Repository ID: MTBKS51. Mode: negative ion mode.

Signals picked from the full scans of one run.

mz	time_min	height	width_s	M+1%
265.143	16.23	1.2e1	4	-
764.578	16.24	2.0e1	6	-
887.679	16.24	8.6e0	4	-
123.902	16.24	8.1e0	6	-
136.893	16.24	3.6e1	27	-
465.330	16.25	2.1e1	3	-
509.321	16.25	1.3e1	4	-
466.336	16.25	1.2e1	5	-
468.315	16.25	1.1e1	6	-
583.393	16.25	9.1e0	5	-
132.992	16.25	5.1e0	5	-
691.521	16.26	2.1e1	6	-
126.932	16.26	8.1e0	3	-
451.326	16.27	2.7e1	13	-
308.745	16.27	1.5e1	4	-
216.855	16.28	2.9e1	7	-
162.839	16.28	9.8e0	5	-
178.846	16.28	8.1e0	7	-
714.190	16.29	1.1e1	6	-
160.914	16.29	8.1e0	5	-
184.862	16.30	3.7e1	10	-
742.428	16.30	2.1e1	3	-
481.431	16.30	9.5e0	3	-
195.814	16.30	8.3e0	4	-
135.896	16.31	1.4e1	5	-
713.186	16.32	3.1e1	8	-
145.918	16.33	1.1e1	7	-
641.264	16.34	1.9e1	4	-
657.238	16.34	1.4e1	4	-
518.960	16.34	6.1e0	3	-
819.140	16.34	4.1e0	4	-
670.248	16.35	3.2e1	5	-
672.275	16.35	2.3e1	4	-
675.252	16.35	2.0e1	4	-
925.230	16.35	1.4e1	4	-
625.249	16.35	2.3e1	3	-
665.249	16.35	1.6e1	3	-
620.255	16.35	1.3e1	5	-
641.446	16.36	1.5e1	5	-
466.345	16.36	1.0e1	4	-
